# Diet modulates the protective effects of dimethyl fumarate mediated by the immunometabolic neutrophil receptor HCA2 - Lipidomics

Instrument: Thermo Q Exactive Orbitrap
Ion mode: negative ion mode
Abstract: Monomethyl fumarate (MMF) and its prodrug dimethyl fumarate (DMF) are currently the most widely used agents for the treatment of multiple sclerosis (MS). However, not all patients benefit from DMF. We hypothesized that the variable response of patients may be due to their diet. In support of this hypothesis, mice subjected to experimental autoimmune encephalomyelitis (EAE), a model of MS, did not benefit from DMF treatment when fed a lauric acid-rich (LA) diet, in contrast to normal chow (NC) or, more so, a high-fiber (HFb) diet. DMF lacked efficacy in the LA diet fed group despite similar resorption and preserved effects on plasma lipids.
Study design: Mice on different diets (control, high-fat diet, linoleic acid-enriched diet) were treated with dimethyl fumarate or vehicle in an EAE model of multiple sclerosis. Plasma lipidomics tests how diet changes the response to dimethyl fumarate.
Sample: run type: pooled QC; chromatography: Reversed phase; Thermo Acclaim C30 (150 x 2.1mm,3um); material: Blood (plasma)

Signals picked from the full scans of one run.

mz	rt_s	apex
2428.469	749	6.8e4
1112.567	749	6.8e4
1656.222	749	6.6e4
1305.229	749	6.6e4
1482.092	749	6.5e4
1168.752	749	5.9e4
1562.154	749	5.7e4
1290.554	749	5.5e4
1830.209	749	4.0e4
864.927	749	3.8e4
1373.718	749	3.7e4
896.641	749	3.3e4
1464.898	752	1.6e5
1668.221	752	1.2e5
1736.208	752	1.1e5
1804.190	752	1.1e5
873.602	752	1.0e5
938.614	752	9.9e4
1006.602	752	9.6e4
780.558	752	8.7e4
2360.475	752	8.4e4
1872.178	752	8.0e4
1222.566	752	7.5e4
1145.553	752	7.4e4
941.591	752	6.6e4
1940.166	752	5.9e4
1725.215	752	5.0e4
2008.149	752	4.9e4
1008.573	752	4.6e4
1860.177	752	4.1e4
1144.535	752	3.6e4
1065.564	752	3.0e4
1264.535	754	2.8e5
846.581	754	1.6e5
1050.542	754	1.4e5
982.555	754	1.4e5
914.569	754	1.4e5
915.608	754	1.3e5
1118.528	754	1.2e5
1074.590	754	1.1e5
1142.579	754	9.8e4
1077.565	754	8.3e4
1138.517	754	8.2e4
1070.530	754	8.2e4
1254.502	754	8.0e4
1210.565	754	7.8e4
1009.579	754	7.4e4
1278.551	754	7.4e4
1002.542	754	7.2e4
1213.537	754	7.1e4
1322.488	754	6.2e4
1274.489	754	5.6e4
1206.504	754	5.3e4
1258.519	754	4.5e4
2145.127	754	3.9e4
1390.476	754	3.8e4
1604.471	754	3.8e4
1123.550	754	3.5e4
1332.524	756	2.0e5
1400.511	756	1.4e5
1468.498	756	9.8e4
702.548	756	8.9e4
1186.515	756	7.9e4
1536.484	756	7.1e4
1414.530	756	5.4e4
2077.145	756	5.2e4
1190.532	756	5.0e4
1256.505	756	4.5e4
1349.509	756	4.2e4
1458.466	756	4.1e4
1324.496	756	3.9e4
1482.517	756	3.5e4
429.152	756	3.5e4
1165.993	756	3.3e4
1188.520	758	4.9e4
811.609	758	4.5e4
459.329	758	3.6e4
792.865	758	3.0e4
897.636	759	3.8e5
892.646	759	1.1e5
1373.855	759	4.4e4
501.433	759	4.2e4
510.883	759	2.9e4
769.626	761	2.8e5
965.623	761	2.2e5
1033.611	761	1.6e5
1277.814	761	1.5e5
1101.598	761	1.2e5
1169.586	761	9.0e4
714.512	761	8.4e4
1536.879	761	7.3e4
1496.885	761	6.4e4
1237.575	761	6.4e4
2335.473	761	5.4e4
2266.475	761	4.9e4
1305.560	761	4.7e4
987.900	761	4.4e4
1632.956	761	3.8e4
670.903	761	3.2e4
1658.842	763	2.5e5
610.544	763	2.2e5
564.538	763	1.8e5
906.627	763	1.2e5
1455.383	763	1.1e5
1557.361	763	8.7e4
1726.826	763	8.7e4
1489.373	763	7.9e4
919.911	763	7.6e4
1794.818	763	5.4e4
886.418	763	5.3e4
1604.872	763	5.0e4
954.407	763	4.8e4
879.606	763	4.6e4
1010.557	765	2.8e5
871.621	765	2.5e5
1078.545	765	2.2e5
1146.533	765	1.6e5
1007.599	765	8.7e4
1075.590	765	8.0e4
1282.507	765	6.8e4
1143.576	765	6.5e4
1215.527	765	6.4e4
1160.557	765	4.2e4
743.609	768	2.6e5
939.607	768	1.6e5
1439.884	768	1.2e5
1584.939	768	6.5e4
1063.590	768	5.8e4
820.550	771	3.3e5
794.571	771	2.1e5
888.535	771	1.6e5
1730.172	771	1.5e5
2242.475	771	1.0e5
2379.448	771	7.9e4
756.593	771	6.9e4
2310.463	771	6.4e4
864.611	771	6.3e4
1594.197	774	2.4e5
1046.527	774	2.2e5
978.540	774	2.1e5
1646.227	774	1.9e5
917.587	774	1.8e5
1540.169	774	1.6e5
1662.182	774	1.5e5
1115.519	774	1.4e5
1783.207	774	1.4e5
1977.144	774	1.1e5
1835.137	774	9.8e4
2883.700	774	9.6e4
1951.121	774	9.3e4
1903.123	774	9.1e4
916.570	774	8.7e4
2018.103	774	8.6e4
849.596	777	3.9e5
2611.767	777	3.3e5
2407.807	777	3.2e5
971.665	777	3.2e5
1678.171	777	2.5e5
2635.825	777	2.2e5
1746.157	777	2.1e5
2679.753	777	2.1e5
2747.743	777	2.0e5
2498.848	777	1.9e5
1773.174	777	1.9e5
1610.184	777	1.9e5
773.534	777	1.8e5
1882.130	777	1.7e5
985.575	777	1.7e5
876.635	777	1.7e5
1838.201	777	1.6e5
2566.834	777	1.5e5
2703.812	777	1.5e5
2815.726	777	1.5e5
962.568	777	1.5e5
1705.194	777	1.4e5
840.575	777	1.2e5
1909.152	777	1.2e5
894.625	777	1.2e5
1906.184	777	1.2e5
2603.746	777	1.1e5
984.558	777	9.1e4
946.587	777	7.8e4
947.591	777	7.5e4
2046.135	777	6.4e4
1175.554	777	6.0e4
1148.771	777	5.0e4
832.674	780	3.3e5
1847.228	780	3.0e5
982.599	780	3.0e5
1050.586	780	2.9e5
2028.137	780	2.7e5
870.623	780	2.4e5
778.578	780	2.2e5
1915.216	780	2.1e5
1053.560	780	2.0e5
832.715	780	1.9e5
1098.541	780	1.9e5
1814.145	780	1.8e5
1030.555	780	1.7e5
1770.209	780	1.6e5
1702.222	780	1.5e5
836.582	780	1.3e5
1984.212	780	1.3e5
1166.530	780	1.3e5
2771.803	780	1.2e5
913.621	780	1.1e5
2042.147	780	1.0e5
2022.116	780	8.1e4
2763.744	780	8.0e4
2086.091	780	7.7e4
2155.088	780	6.2e4
1365.978	780	6.1e4
1141.626	780	5.9e4
1082.560	780	5.5e4
1026.543	784	3.5e5
572.432	784	2.9e5
1127.610	784	2.4e5
2096.122	784	1.6e5
1121.547	784	1.5e5
1974.170	784	1.3e5
2164.108	784	1.2e5
1950.116	784	1.0e5
2051.191	784	9.0e4
1885.137	784	8.5e4
2111.141	784	7.9e4
1250.486	784	7.7e4
1087.531	784	6.9e4
1014.575	784	6.8e4
2019.112	784	6.6e4
1116.513	784	6.3e4
2114.115	784	6.1e4
1902.121	784	5.8e4
1094.529	787	2.8e5
1118.574	787	2.4e5
1114.514	787	2.0e5
1186.562	787	1.9e5
1162.516	787	1.8e5
1254.551	787	1.6e5
1195.601	787	1.5e5
1182.502	787	1.3e5
2232.089	787	9.9e4
1257.519	787	9.4e4
1234.516	787	8.6e4
1302.500	787	7.6e4
1325.508	787	6.6e4
1107.569	787	6.4e4
1080.599	787	5.3e4
1376.507	789	2.6e5
908.640	789	1.7e5
1230.504	789	1.5e5
1322.539	789	1.3e5
1512.486	789	1.2e5
1189.534	789	1.1e5
1298.493	789	9.7e4
1390.528	789	9.5e4
1263.585	789	8.5e4
1366.479	789	8.3e4
1318.475	789	8.1e4
1580.473	789	7.4e4
2301.087	789	6.4e4
1393.497	789	5.7e4
780.638	791	2.9e5
1444.498	791	1.7e5
1211.803	791	8.9e4
1434.467	791	6.5e4
1526.507	791	5.3e4
718.541	791	5.1e4
1714.225	791	4.7e4
1216.572	791	4.5e4
1370.490	791	4.2e4
1179.506	791	4.1e4
1436.466	791	3.6e4
429.153	791	3.2e4
860.584	792	2.0e5
1548.879	792	7.2e4
1458.518	792	7.0e4
1502.455	792	5.4e4
1782.207	792	4.5e4
928.572	792	4.5e4
992.587	792	4.1e4
1551.893	792	4.1e4
1461.488	792	3.6e4
826.565	794	5.6e4
1648.466	794	4.2e4
818.621	794	4.1e4
796.551	797	1.8e5
844.551	797	1.4e5
864.538	797	1.0e5
932.527	797	8.3e4
1000.513	797	6.9e4
1086.593	797	5.5e4
1154.581	797	4.3e4
1918.179	797	4.0e4
1068.500	797	3.3e4
1987.170	797	3.1e4
754.624	798	3.9e5
994.603	798	3.7e5
897.636	798	3.6e5
1062.592	798	2.7e5
769.626	798	2.7e5
798.605	798	2.6e5
965.624	798	2.5e5
1130.580	798	1.8e5
1033.612	798	1.7e5
1198.567	798	1.6e5
790.602	798	1.4e5
866.632	798	1.3e5
950.615	798	1.3e5
1101.599	798	1.1e5
1169.588	798	8.3e4
912.540	798	8.1e4
868.612	798	8.1e4
980.527	798	7.7e4
1018.605	798	7.5e4
1267.557	798	6.9e4
1237.575	798	6.7e4
1188.529	798	4.0e4
1256.516	798	4.0e4
771.579	798	4.0e4
1373.552	798	3.5e4
767.446	801	8.7e4
757.418	801	4.3e4
394.892	801	3.9e4
948.523	804	8.6e4
1220.474	804	3.3e4
812.548	805	2.0e5
880.536	805	1.0e5
1016.512	805	6.9e4
1084.499	805	4.7e4
891.608	805	3.9e4
1152.488	805	3.8e4
1468.897	809	2.3e5
838.602	809	1.1e5
1456.896	809	1.1e5
1536.884	809	4.5e4
790.579	809	3.9e4
940.687	809	3.7e4
1381.865	810	6.0e4
722.518	810	6.0e4
988.638	810	3.4e4
806.657	812	3.7e5
842.634	812	2.7e5
869.653	812	1.6e5
920.651	812	1.4e5
1494.913	812	1.1e5
1449.855	812	3.4e4
868.651	813	9.8e4
786.572	815	8.0e4
598.857	815	3.6e4
529.466	815	3.4e4
764.565	820	5.6e4
1034.744	820	4.3e4
582.884	820	3.4e4
626.553	821	5.3e4
930.591	821	4.3e4
1470.519	821	3.8e4
599.533	821	3.8e4
1538.509	821	3.1e4
862.603	823	1.8e5
609.562	823	1.1e5
1266.554	823	9.6e4
1334.541	823	7.5e4
563.556	823	7.4e4
1402.529	823	5.4e4
794.577	823	4.3e4
943.679	826	3.8e4
870.626	828	4.7e4
836.587	829	3.1e5
875.692	829	1.6e5
890.634	829	1.2e5
904.574	829	6.7e4
816.619	829	5.9e4
972.562	829	3.9e4
894.630	829	3.6e4
1646.983	829	3.6e4
1040.551	829	3.3e4
911.654	831	3.1e5
826.647	831	2.1e5
979.641	831	2.0e5
783.643	831	1.8e5
1047.629	831	1.4e5
780.641	831	1.3e5
1115.617	831	1.2e5
754.580	831	9.2e4
1183.605	831	7.6e4
1251.591	831	6.2e4
960.914	831	5.1e4
1319.579	831	5.1e4
994.908	831	4.0e4
636.597	831	3.1e4
1604.871	833	3.2e5
1672.860	833	1.6e5
1740.848	833	6.9e4
892.926	833	4.5e4
1387.567	833	3.5e4
1550.900	833	3.1e4
878.655	834	1.3e5
956.672	834	1.1e5
610.582	834	8.8e4
1008.725	834	7.0e4
